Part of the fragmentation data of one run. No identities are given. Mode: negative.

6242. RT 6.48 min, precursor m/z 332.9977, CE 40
# ProductMz	Intensity
332.9951	1000
312.9876	607
292.9876	459
264.9885	431
266.9857	415
272.9989	325
216.9891	317
252.9877	314
284.9972	197
228.9896	185
244.9803	177
178.9918	162
116.9947	122
226.9927	104
112.9846	94
248.9959	93
224.9969	82
197.0020	78
206.9874	77
301.0044	76
140.9954	76
176.9962	72
233.0038	67
265.1480	67
92.9943	62
204.9893	62
247.0009	61
304.9832	55

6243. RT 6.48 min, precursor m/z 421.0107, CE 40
# ProductMz	Intensity
421.0061	1000
374.2438	531
380.9957	454
401.0019	419
360.9912	418
340.9926	395
264.9889	266
320.9960	256
148.9567	231
266.9844	206
292.9879	174
300.9773	169
290.9921	168
312.9960	162
92.9953	155
352.9896	153
314.9904	146
284.9346	144
333.0002	135
276.9923	133
216.9903	115
252.9904	103
301.0169	102
247.0012	102
296.9988	100
316.9877	97
272.9999	95
214.9951	94

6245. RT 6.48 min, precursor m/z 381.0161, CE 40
# ProductMz	Intensity
340.9914	1000
360.9982	685
300.9944	524
320.9958	424
290.9855	277
252.9871	271
280.9884	244
264.9878	216
228.9884	170
272.9941	163
216.9915	129
292.9889	128
294.9851	114
214.7797	110
214.9940	105
214.8203	101
116.9958	98
312.9973	96
266.9905	92
244.9866	90
314.9924	85
178.9933	74
176.9625	74
140.9958	69
235.0004	62
332.9971	58
233.0048	57
92.9948	56

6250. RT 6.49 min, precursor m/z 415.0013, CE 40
# ProductMz	Intensity
415.0053	1000
374.9987	477
394.9935	403
354.9944	338
314.9932	332
326.9861	245
334.9901	213
240.9890	209
268.9835	174
288.9952	153
328.9904	145
238.9960	134
278.9907	132
295.0027	122
306.9865	117
286.9968	108
259.0021	108
190.9940	102
264.9936	101
290.9887	99
250.9963	97
266.9895	96
202.9946	93
310.9948	91
346.9977	83
218.9883	81
216.9915	77
226.9942	77

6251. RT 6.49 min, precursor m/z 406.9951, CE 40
# ProductMz	Intensity
366.9944	1000
387.0027	747
346.9901	745
326.9933	660
290.9912	378
300.9904	344
318.9868	278
307.0035	246
252.9936	211
240.9920	205
338.9947	199
250.9977	188
298.9987	166
238.9956	160
259.0021	147
276.9929	143
302.9895	130
280.9868	128
286.9955	128
202.9940	127
92.9951	127
316.9882	127
190.9947	126
223.0009	123
204.9919	121
271.0030	121
268.9881	119
68.9948	113

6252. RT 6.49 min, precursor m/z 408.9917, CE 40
# ProductMz	Intensity
368.9947	1000
388.9984	876
300.9929	794
304.9816	761
348.9990	752
216.1664	723
302.9912	660
328.9945	635
340.9817	587
252.9875	507
321.0005	398
308.9962	386
280.9864	307
216.9911	240
341.0655	233
216.1924	229
264.9906	228
273.0771	223
324.9929	218
288.9908	198
318.9864	192
152.9961	185
272.9987	179
92.9953	178
262.9944	171
214.9935	166
290.9895	155
202.9935	150

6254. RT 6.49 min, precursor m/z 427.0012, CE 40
# ProductMz	Intensity
406.9947	1000
387.0005	911
366.9956	817
346.9893	756
326.9931	673
290.9909	556
112.9845	548
216.2261	486
318.9873	440
216.1996	412
358.9962	337
338.9952	334
252.9924	317
340.9912	294
240.9929	269
300.9875	263
298.9971	258
359.2838	237
358.2738	216
214.9941	198
238.9955	192
342.9841	189
280.9854	186
222.9623	179
250.9940	179
202.9934	169
286.9963	163
283.0038	161

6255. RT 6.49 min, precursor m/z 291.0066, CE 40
# ProductMz	Intensity
250.9933	1000
204.9890	936
202.9922	663
271.0090	649
270.9833	629
223.0012	571
154.9918	514
240.9882	446
230.9895	339
223.1338	300
186.9987	245
162.9981	221
112.9854	211
242.9894	187
166.9939	179
108.9905	159
223.0295	150
116.9953	146
92.9953	136
214.9942	127
231.0086	124
164.9960	120
192.9901	119
220.9848	114
183.0067	98
140.9964	92
243.0118	91
207.0072	88

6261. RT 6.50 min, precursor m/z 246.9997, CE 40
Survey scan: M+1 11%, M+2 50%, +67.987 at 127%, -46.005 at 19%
# ProductMz	Intensity
246.9997	1000
226.9931	436
178.9919	375
206.9868	248
198.9984	191
140.9947	110
110.9745	56
176.9961	46
130.9913	44
207.0070	44
178.9478	39
180.9908	34
150.9546	32
128.9957	25
116.9954	23
187.0011	22
68.9947	18
197.0038	18

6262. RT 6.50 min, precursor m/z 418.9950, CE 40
# ProductMz	Intensity
378.9961	1000
399.0028	920
358.9907	808
215.8312	745
338.9941	742
290.9851	483
314.9861	336
318.9890	309
266.9903	301
298.9985	244
252.9919	233
302.9911	228
264.9938	196
330.9868	187
271.0019	185
228.9924	179
235.0023	172
310.9954	163
255.0091	160
216.9911	153
288.9902	148
92.9952	147
300.9836	146
350.9906	145
294.9856	141
112.9852	141
292.9869	140
250.9941	138

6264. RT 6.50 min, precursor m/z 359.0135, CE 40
# ProductMz	Intensity
290.9912	1000
318.9878	872
338.9948	840
298.9991	347
250.9924	284
240.9889	240
252.9883	239
254.9851	226
202.9927	224
278.9921	219
59.0127	180
300.9955	172
271.0036	168
230.9904	157
92.9956	157
204.9920	134
223.0017	129
232.9875	123
314.2833	122
112.9859	121
116.9960	120
310.9978	116
288.9937	115
279.0161	110
170.9892	108
268.9875	102
292.9868	94
259.0034	88

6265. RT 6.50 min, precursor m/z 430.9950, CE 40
# ProductMz	Intensity
213.8932	1000
350.9945	929
390.9949	891
411.0023	811
370.9910	766
330.9889	501
300.9997	452
158.9773	432
213.8670	415
283.0014	331
264.9932	321
302.9925	310
314.9918	306
322.9970	284
342.9892	279
226.9688	222
240.9917	205
226.9931	197
130.9830	184
247.0001	183
238.9958	177
276.9923	172
262.9944	171
310.9975	168
228.9908	159
362.9963	149
132.9899	146
306.9840	144

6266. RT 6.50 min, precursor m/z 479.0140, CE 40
# ProductMz	Intensity
479.0106	1000
459.0061	487
301.0063	424
398.9994	373
418.9968	332
378.9937	304
438.9997	293
370.9991	236
292.9877	226
295.0036	218
350.9939	208
302.9889	202
330.9840	191
240.9911	170
352.9896	157
180.9916	152
247.0020	150
338.9903	147
264.9913	147
390.9867	146
267.0115	144
290.9899	144
358.9880	142
334.9954	142
274.9958	138
108.9902	124
312.9967	124
228.9912	119

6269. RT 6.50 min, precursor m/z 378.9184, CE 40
# ProductMz	Intensity
174.9554	1000
146.9603	468
242.9437	245
338.9845	161
318.9774	160
290.9852	156
358.9913	149
311.2228	95
216.1026	59
252.9886	51
118.9655	46

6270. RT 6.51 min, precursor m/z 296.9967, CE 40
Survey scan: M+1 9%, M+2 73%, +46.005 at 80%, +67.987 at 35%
# ProductMz	Intensity
256.9881	1000
276.9889	961
228.9886	926
248.9957	610
149.0089	373
213.8402	218
190.9919	210
180.9891	190
264.9844	159
230.9896	141
213.8140	131
140.9947	111
226.9941	106
178.9921	99
209.0047	95
160.9780	73
116.9961	65
237.0000	64
281.0196	56
228.9653	56
268.9869	51
92.9272	47
188.9985	45
240.9901	44
206.9886	44
257.0166	40

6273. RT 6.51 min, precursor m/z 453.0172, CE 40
# ProductMz	Intensity
112.9845	1000
248.9604	383
180.9725	225
453.0131	137
433.0028	62
413.0018	52
316.9475	45
352.9927	41

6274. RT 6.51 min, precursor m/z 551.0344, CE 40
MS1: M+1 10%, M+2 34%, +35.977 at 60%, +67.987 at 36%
# ProductMz	Intensity
215.1125	1000
367.0033	333
326.9902	310
215.1383	282
300.9798	275
491.0004	263
387.0054	249
346.9951	240
531.0175	235
276.9918	193
407.0180	191
270.8495	143
301.0148	141
68.9947	136
278.9154	135
216.9895	135
511.0104	121
519.6344	116
92.9945	114
159.1581	99

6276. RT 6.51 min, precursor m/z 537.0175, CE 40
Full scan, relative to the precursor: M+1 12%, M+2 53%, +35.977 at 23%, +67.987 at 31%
# ProductMz	Intensity
537.0206	1000
352.9819	922
393.0008	666
300.9969	646
372.9967	567
112.9854	515
497.0140	391
517.0084	369
264.9930	249
300.9606	241
302.9887	234
170.8059	212
196.9871	207
413.0055	198
456.9946	196
94.9947	193
315.1662	178
294.9958	174
112.0795	158

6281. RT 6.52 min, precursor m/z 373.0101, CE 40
# ProductMz	Intensity
352.9821	1000
357.0140	853
266.9861	734
312.9879	687
332.9969	667
264.9877	563
214.2304	563
292.9832	556
279.2332	476
225.0086	413
228.9887	357
267.2328	353
216.9883	303
174.9553	277
284.9958	225
208.9764	221
304.9149	215
248.9931	214
146.9602	206
57.0333	196
239.2025	175
327.1580	175
313.2386	158
304.9860	155
269.0024	152
69.0334	149
226.9926	149
59.0125	143

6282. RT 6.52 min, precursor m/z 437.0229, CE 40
# ProductMz	Intensity
214.8262	1000
417.0021	891
376.9948	882
396.9901	796
252.9896	510
336.9894	488
356.9885	481
290.9862	444
288.9945	370
272.9995	353
293.0054	322
164.9284	321
266.9895	319
308.9999	308
316.9905	293
313.0126	276
240.9919	248
326.9918	232
328.9908	222
300.9855	199
348.9934	179
264.9912	178
154.9939	167
228.9899	152
216.9905	148
330.9819	147
350.9901	146
369.2280	134

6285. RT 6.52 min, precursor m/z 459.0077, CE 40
# ProductMz	Intensity
459.0144	1000
213.7754	739
438.9958	439
213.7490	438
399.0031	375
378.9959	362
419.0017	313
358.9968	285
338.9942	217
302.9923	199
350.9923	174
300.9739	164
354.9850	144
264.9918	143
247.0025	136
330.9874	130
301.0132	124
295.0034	123
352.9882	120
226.9949	120
240.9924	100
290.9909	95
323.0878	87
318.9959	83
154.9932	82
92.9948	81
76.8821	80
268.9889	79

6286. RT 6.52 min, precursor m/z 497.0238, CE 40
# ProductMz	Intensity
215.9022	1000
437.0013	503
477.0191	456
457.0076	421
396.9956	381
333.0011	352
376.9915	340
264.9922	311
312.9925	287
302.9886	266
292.9868	263
215.9279	242
416.9903	240
112.9852	236
157.0121	226
89.0238	194
288.9938	193
373.0065	185
228.9933	167
324.9986	164
353.0039	154
180.9918	150
116.9962	148
330.9863	143
443.1696	141
305.0043	130
428.2010	128

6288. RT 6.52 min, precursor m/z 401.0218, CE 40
# ProductMz	Intensity
340.9924	1000
213.7964	799
381.0030	672
360.9993	661
320.9949	425
264.9893	317
266.9850	283
290.9912	273
300.9977	253
252.9936	240
315.1636	212
333.1731	201
273.0011	197
276.9950	194
216.9922	188
292.9903	185
228.9927	182
112.9858	159
244.9882	156
280.9899	153
352.9945	153
333.0000	146
312.9949	145
178.9948	143
314.9923	137
297.0001	131
214.9955	126
294.9839	125

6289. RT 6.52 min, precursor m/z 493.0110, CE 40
# ProductMz	Intensity
213.7943	1000
412.9977	692
112.9853	674
213.7554	671
453.0074	610
473.0128	603
433.0041	572
300.9852	490
364.9905	432
372.9973	319
425.2581	314
344.9951	263
240.9912	260
288.9385	260
108.9902	258
392.9948	244
357.2679	238
352.9872	236
324.9945	226
349.0031	216
213.8350	200
284.9991	199
109.0927	189
389.6762	173
166.9933	173
450.3425	170
389.0171	170
187.0664	167

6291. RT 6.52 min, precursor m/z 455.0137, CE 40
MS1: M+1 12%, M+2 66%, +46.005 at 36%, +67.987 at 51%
# ProductMz	Intensity
290.9845	1000
435.0027	812
374.9876	781
415.0032	772
310.9916	730
394.9900	679
330.9981	583
354.9892	541
112.9852	479
326.9922	441
240.9922	387
304.9862	233
266.9896	230
116.9953	230
286.9962	207
238.9944	204
300.9754	182
351.0034	182
307.0023	172
298.9956	169
288.9907	166
278.9905	163
348.9969	160
202.9927	158
276.9898	155
302.9898	154
206.9905	141
223.0001	140

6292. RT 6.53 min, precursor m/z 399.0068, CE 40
# ProductMz	Intensity
399.0036	1000
338.9936	492
378.9977	456
358.9901	416
318.9872	352
290.9843	329
215.8456	190
252.9927	119
298.9978	118
271.0021	109
300.9948	101
240.9917	101
215.8192	99
310.9991	87
268.9864	78
288.9925	78
202.9943	74
266.9891	71
272.9971	71
228.9909	65
292.9861	65
255.0083	65
140.9955	62
250.9939	62
262.9950	61
214.9936	60
302.9886	60
178.9933	60

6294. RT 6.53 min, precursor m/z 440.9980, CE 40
# ProductMz	Intensity
373.2593	1000
421.0074	669
304.9145	522
174.9555	512
316.9824	461
400.9955	429
314.9860	353
380.9917	345
264.9884	324
340.9959	323
146.9618	298
266.9905	289
361.0000	279
336.9965	242
352.9941	224
312.9955	214
292.9872	173
333.0002	158
92.9952	120
116.9959	119
302.9883	119
247.0003	117
320.9975	113
356.9980	109
276.9913	102
242.9889	101
146.9877	98
228.9910	97

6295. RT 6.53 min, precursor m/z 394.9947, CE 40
# ProductMz	Intensity
375.0004	1000
314.9930	897
190.9279	873
334.9879	697
354.9947	697
146.9376	632
102.9477	612
215.9447	546
330.9796	472
327.2172	395
240.9885	387
306.9884	357
268.9885	342
326.9929	334
288.9952	232
274.9976	215
278.9901	210
295.0022	201
290.9921	195
286.9985	187
218.9890	186
190.9947	168
247.0020	165
238.9956	161
264.9936	160
202.9945	151
250.9949	133
276.9916	131

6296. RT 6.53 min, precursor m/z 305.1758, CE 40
# ProductMz	Intensity
174.9554	1000
264.9936	977
305.1755	862
284.9969	650
146.9602	644
216.9885	495
244.9873	388
135.0806	354
178.9919	297
214.1261	241
249.1494	212
256.9875	183
228.9883	126
118.9652	124
224.9958	120
214.9924	117
245.0136	112
287.1690	94
154.9937	93
214.1528	89
217.0079	84
236.9988	82
68.9951	79
301.0043	77
197.0041	73
92.9956	64
190.9945	62
276.9930	62

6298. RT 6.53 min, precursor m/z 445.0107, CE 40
# ProductMz	Intensity
213.9064	1000
404.9944	690
425.0041	689
364.9927	672
384.9865	551
112.9855	281
213.9322	273
104.9534	271
290.9896	235
318.9869	225
288.9934	222
240.9916	213
240.9333	200
301.0060	176
324.9919	169
314.9875	163
276.9906	156
110.9756	141
377.1970	131
252.9911	128
344.9969	128
247.0011	116
268.9867	113
326.9895	106
376.9936	106
340.9958	105
200.9973	102
316.9887	101

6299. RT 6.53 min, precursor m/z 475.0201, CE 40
# ProductMz	Intensity
435.0042	1000
454.9967	947
300.9969	917
414.9998	903
374.9981	642
326.9941	613
395.0027	544
206.9891	244
92.9952	242
288.9932	230
354.9865	221
350.9926	210
276.9933	199
407.0041	198
266.9898	196
116.9958	190
290.9875	187
68.9950	175
278.9905	164
309.1014	161
157.0914	153
355.0152	145

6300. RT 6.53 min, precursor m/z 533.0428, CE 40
# ProductMz	Intensity
513.0104	1000
349.0122	968
59.0131	961
288.9938	956
308.9983	786
300.9813	780
290.9886	768
340.9873	764
408.9934	596
252.9923	548
266.9882	498
112.9853	497
389.0312	490
94.9946	480
452.9957	444
301.0319	439
493.0085	433
397.1010	428
369.0217	416
302.9886	389
213.9178	378
472.9937	375
329.0054	372
90.0517	339
353.0277	332
216.9933	328
109.8958	322
162.9419	311

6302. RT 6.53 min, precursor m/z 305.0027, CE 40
# ProductMz	Intensity
174.9553	1000
264.9879	988
146.9602	730
284.9957	665
216.9886	502
244.9818	459
215.0894	318
178.9919	313
135.0806	293
256.9822	174
249.1490	156
228.9877	131
224.9962	129
214.9924	122
118.9662	107
276.9928	95
237.1524	78
68.9951	75
287.1700	73
197.0037	72
190.9937	68
116.9958	67
92.9952	63
236.9975	61
166.9933	61
194.9881	53
300.9716	51
219.0083	51

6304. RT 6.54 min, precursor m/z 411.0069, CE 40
# ProductMz	Intensity
391.0019	1000
350.9950	916
371.0003	827
302.9913	687
330.9888	633
264.9880	380
301.0006	284
322.9986	258
283.0017	182
252.9926	174
247.0011	173
342.9858	166
310.9964	162
290.9917	159
68.9949	153
240.9904	151
242.9893	149
262.9938	146
340.9893	143
256.9859	142
274.9970	138
228.9900	136
140.9965	123
214.9949	120
226.9946	114
235.0018	106
284.9992	104
202.9934	97

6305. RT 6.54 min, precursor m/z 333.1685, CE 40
# ProductMz	Intensity
315.1579	1000
333.1683	666
247.1702	369
312.9977	257
264.9884	193
266.9858	191
289.1789	171
292.9911	158
216.9887	142
272.9996	121
252.9934	93
244.9879	78
284.9957	69
178.9949	66
226.9927	65
221.1905	63
228.9891	59
315.1192	49
248.9992	46
265.1514	46
112.9858	46
247.0027	45
122.0377	44
214.9961	41

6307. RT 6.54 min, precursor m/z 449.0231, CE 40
# ProductMz	Intensity
214.7952	1000
429.0056	759
388.9980	638
409.0049	612
264.9883	469
368.9957	418
348.9981	396
302.9923	287
305.0057	245
284.9993	243
214.7702	233
300.9849	200
340.9865	195
92.9953	180
320.9980	179
290.9897	157
344.9808	151
112.9855	141
228.9906	141
292.9890	140
174.9577	132
278.9871	128
342.9858	128
252.9899	128
324.9935	128
240.9908	119
216.9897	118
154.9943	117

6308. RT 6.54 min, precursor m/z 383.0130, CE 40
# ProductMz	Intensity
363.0015	1000
322.9911	899
342.9926	836
302.9930	824
110.9746	515
314.9857	497
300.9852	496
266.9906	411
228.9884	317
256.9833	292
283.0043	273
262.9977	248
274.9983	224
334.9980	214
278.9904	208
116.9961	195
316.9870	194
178.9937	190
247.0025	183
276.9946	182
178.9500	181
216.9924	172
238.9962	168
226.9960	167
178.9652	165
150.9539	149
234.9997	146
295.0047	130

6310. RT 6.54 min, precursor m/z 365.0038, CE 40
# ProductMz	Intensity
344.9911	1000
324.9984	989
278.9850	895
213.8065	794
276.9879	679
304.9930	588
316.9897	464
228.9917	442
266.9901	438
296.9951	376
300.9884	354
264.9929	348
213.8329	334
240.9918	273
284.9982	243
238.9962	239
116.9960	195
256.9861	187
218.9893	160
92.9953	158
216.9906	151
228.9663	140
190.9939	131
245.0062	124
214.9950	123
178.9936	122
236.9999	120
160.9765	118

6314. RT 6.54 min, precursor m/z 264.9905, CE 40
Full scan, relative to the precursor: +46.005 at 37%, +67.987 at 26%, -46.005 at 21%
# ProductMz	Intensity
264.9889	1000
216.9890	445
244.9829	443
178.9919	216
96.9589	197
214.7635	103
224.9960	54
176.9959	44
197.0019	40
194.9866	40
214.9952	32
128.9958	31
116.9954	30
112.9855	28
204.9925	25
166.9930	25
154.9940	20

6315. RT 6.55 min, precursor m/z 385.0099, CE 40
# ProductMz	Intensity
112.9845	1000
180.9724	161
248.9607	135
364.9948	68
344.9922	53
278.9855	48
324.9978	42

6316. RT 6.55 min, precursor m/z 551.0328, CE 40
# ProductMz	Intensity
300.9908	1000
346.9985	855
387.0102	792
326.9921	772
531.0124	614
511.0105	508
430.9982	457
340.9869	407
367.0022	395
346.9541	349
112.9854	348
471.0111	345
407.0143	344
491.0066	330
505.3404	305
68.9951	297
315.1785	293
78.9110	278
93.8969	276
333.7200	265
462.9976	254
158.9491	253

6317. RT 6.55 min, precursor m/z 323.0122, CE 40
# ProductMz	Intensity
302.9925	1000
282.9858	776
216.9890	763
262.9976	365
254.9900	325
235.0000	267
214.9921	240
283.0157	217
242.9908	181
166.9916	161
252.9890	149
116.9949	142
301.0110	134
154.9938	109
232.9868	108
236.9987	106
187.0005	97
256.9888	87
92.9957	87
178.9943	80
300.9674	79
140.9964	75
272.9974	69
204.9903	65
171.1033	62
274.9952	61
228.9910	58
198.9995	57

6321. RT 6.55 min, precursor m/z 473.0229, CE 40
# ProductMz	Intensity
452.9993	1000
433.0021	832
328.9821	809
392.9895	685
412.9983	681
348.9945	669
217.7688	553
369.0000	520
217.7954	519
364.9900	489
373.0028	461
326.9875	451
276.9923	400
324.9918	355
304.9888	334
240.9913	319
345.0008	271
116.9955	220
301.0081	203
278.9878	202
316.9878	191
235.0022	186
281.0041	186
252.9915	185
92.9949	181
342.9902	181
295.7428	164
352.9986	152

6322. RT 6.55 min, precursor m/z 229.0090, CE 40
# ProductMz	Intensity
229.0125	1000
209.0030	379
188.9965	310
161.0012	215
92.9946	144
181.0100	116
142.9913	100
178.9921	93
140.9948	83
208.9850	66
180.9910	65
211.1333	63
160.9771	55
199.0661	50
167.1454	46
168.9924	38
132.9817	31
116.9952	25
68.9952	23
122.0246	22
217.7872	20
217.7476	20
152.0234	16
118.9939	16

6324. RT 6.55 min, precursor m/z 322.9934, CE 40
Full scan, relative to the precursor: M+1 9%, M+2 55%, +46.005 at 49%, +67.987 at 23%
# ProductMz	Intensity
302.9923	1000
216.9891	711
282.9856	648
214.2045	401
254.9898	309
262.9924	293
283.0147	235
234.9987	217
214.9917	186
116.9945	141
242.9866	136
166.9922	135
92.9945	115
252.9932	107
256.9878	104
178.9942	102
236.9986	100
300.9784	96
154.9937	86
232.9875	81
204.9910	68
187.0007	68
171.1030	61
255.0157	59
140.9960	58
305.2148	58
192.9908	57
228.9905	57

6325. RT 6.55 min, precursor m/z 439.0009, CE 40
# ProductMz	Intensity
439.0066	1000
399.0034	581
378.9931	475
419.0060	448
338.9952	399
358.9990	351
266.9903	200
300.9863	197
264.9933	190
371.2481	168
350.9915	157
216.9912	155
302.9892	145
292.9869	139
290.9884	135
271.0027	133
318.9990	127
330.9881	116
298.9951	112
166.9245	111
68.9947	110
252.9921	106
370.9989	100
312.9942	99
204.9908	90
250.9941	86
92.9950	83
352.9862	80

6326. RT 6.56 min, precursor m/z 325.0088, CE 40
# ProductMz	Intensity
304.9892	1000
264.9875	824
284.9966	433
256.9872	283
216.9882	212
228.9885	192
244.9868	185
276.9943	183
190.9940	121
214.9948	120
307.1957	119
178.9933	110
245.0087	97
238.9965	85
254.9881	83
92.9953	79
240.9924	78
257.1772	75
218.9880	73
171.1027	69
209.0039	68
224.9977	68
140.9964	65
296.9968	64
192.9905	63
300.9729	62
301.0125	61
197.0025	58

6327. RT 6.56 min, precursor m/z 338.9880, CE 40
# ProductMz	Intensity
298.9922	1000
290.9849	874
318.9898	791
278.9910	772
250.9928	387
271.0027	275
202.9917	263
238.9920	260
259.0012	257
252.9886	245
240.9889	243
279.0144	228
116.9958	212
204.9916	198
300.9938	183
254.9893	183
182.9889	170
223.0014	159
232.9868	157
154.9935	153
230.9896	153
288.9953	153
92.9955	149
268.9871	139
68.9950	114
170.9877	113
228.9905	109
132.9904	103

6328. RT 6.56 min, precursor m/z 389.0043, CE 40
# ProductMz	Intensity
389.0019	1000
214.1699	513
328.9932	420
349.0015	414
368.9949	325
288.9952	257
300.9995	255
252.9932	246
308.9887	189
340.9910	162
280.9894	158
302.9919	138
204.9923	135
304.9893	124
92.9955	119
264.9942	96
216.9925	93
232.9858	93
320.9960	80
290.9905	71
174.9561	69
116.9952	68
272.9968	67
214.9949	64
268.9846	63
254.9868	61
240.9903	60
170.9885	58

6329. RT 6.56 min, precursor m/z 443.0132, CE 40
# ProductMz	Intensity
214.9109	1000
102.9556	727
402.9963	655
423.0017	607
383.0006	420
362.9966	404
314.9921	391
112.9848	381
342.9904	361
238.9348	324
170.9447	168
326.9895	159
322.9948	152
316.9864	149
301.0134	142
352.9916	129
266.9876	128
290.9879	123
354.9871	116
300.9764	115
332.9995	114
292.9891	113
295.0012	99
276.9913	97
240.9903	93
334.9992	91
288.9915	89
341.0185	86

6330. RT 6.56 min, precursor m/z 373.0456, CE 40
# ProductMz	Intensity
357.0138	1000
352.9940	559
225.0078	533
332.9963	419
266.9876	353
312.9887	345
208.9757	339
264.9882	301
292.9890	243
174.9555	178
216.2669	148
216.9881	147
358.9922	137
228.9895	127
304.9137	123
146.9599	122
304.9896	111
248.9986	96
216.2402	94
279.2361	93
302.9911	91
284.9989	86
276.9932	76
150.9892	76
226.9953	74
240.9914	63
340.9858	56
178.9934	56

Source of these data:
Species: Triticum aestivum
Instrument: Thermo Q Exactive HF-X Orbitrap
Preparation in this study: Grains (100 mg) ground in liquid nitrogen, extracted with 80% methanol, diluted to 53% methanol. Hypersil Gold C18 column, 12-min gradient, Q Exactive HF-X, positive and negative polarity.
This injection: material: grain; method: negative polarity, C18; strain: Zhengmai 7698; extract: 80% methanol; cultivar: ZM7698
Study: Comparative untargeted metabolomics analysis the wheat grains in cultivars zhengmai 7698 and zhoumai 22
